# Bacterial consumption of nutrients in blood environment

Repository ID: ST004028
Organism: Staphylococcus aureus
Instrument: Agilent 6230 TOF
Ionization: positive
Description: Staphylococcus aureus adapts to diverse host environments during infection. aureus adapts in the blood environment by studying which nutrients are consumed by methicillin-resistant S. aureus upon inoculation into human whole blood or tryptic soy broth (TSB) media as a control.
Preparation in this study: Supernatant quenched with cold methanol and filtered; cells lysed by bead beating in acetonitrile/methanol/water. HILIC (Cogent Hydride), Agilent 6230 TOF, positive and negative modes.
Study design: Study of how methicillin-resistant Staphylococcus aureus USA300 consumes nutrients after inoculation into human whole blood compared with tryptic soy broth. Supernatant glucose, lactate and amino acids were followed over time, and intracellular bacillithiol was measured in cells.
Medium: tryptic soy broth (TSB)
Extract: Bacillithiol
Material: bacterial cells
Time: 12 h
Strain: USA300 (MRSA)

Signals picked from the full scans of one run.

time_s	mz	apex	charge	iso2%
735	161.131	3.4e6	1	-
735	144.104	1.4e5	-	-
736	399.235	8.3e4	1	9
737	202.160	2.2e6	1	1
740	208.185	2.8e5	1	2
755	217.160	4.1e5	-	-
756	144.151	1.9e5	-	-
756	485.365	5.3e4	1	8
757	203.144	3.0e5	1	2
757	174.163	2.2e5	1	-
758	256.208	1.1e5	1	4
758	103.123	6.7e4	-	-
760	188.180	3.4e6	1	1
761	200.180	5.6e4	-	-
762	224.181	7.3e4	1	-
763	331.241	1.0e5	1	-
763	283.077	7.0e4	1	-
764	229.208	2.8e5	1	-
766	158.168	3.8e5	1	-
769	256.208	9.4e4	-	-
769	127.123	6.3e4	-	-
771	146.167	1.1e7	1	-
771	73.587	5.2e5	-	-
771	72.081	3.3e5	-	-
771	156.152	3.2e5	1	-
771	94.100	3.1e5	-	-
771	129.139	2.0e5	-	-
771	102.607	1.7e5	-	-
771	65.073	7.2e4	-	-
771	112.112	6.4e4	-	-
771	384.271	6.2e4	1	-
771	51.058	5.8e4	-	-
771	202.196	5.5e4	-	-
772	170.168	2.6e5	1	-
772	217.208	6.8e4	-	-
773	160.183	2.2e5	1	-
773	199.196	5.3e4	-	-
774	187.196	1.7e6	1	-
774	216.212	7.3e4	-	-
776	259.219	8.7e4	-	-
777	245.239	2.0e5	1	-
778	203.227	1.3e5	1	-
779	451.309	1.1e5	1	-
782	202.196	2.7e5	-	-
783	242.239	1.4e5	1	-
783	259.266	6.2e4	-	-
786	285.282	7.9e4	-	-
795	133.133	2.3e5	-	-
797	158.005	5.3e4	-	-
800	254.240	5.5e4	1	-
801	221.066	5.5e4	1	-
803	199.034	7.4e4	-	-
818	307.267	6.4e4	1	-
822	295.267	7.5e4	-	-
842	264.224	7.0e4	1	-
845	441.796	5.4e4	2	-
887	178.138	5.4e4	2	-
919	205.066	6.3e4	-	-
930	105.086	8.3e5	-	-
930	477.211	5.6e5	-	-
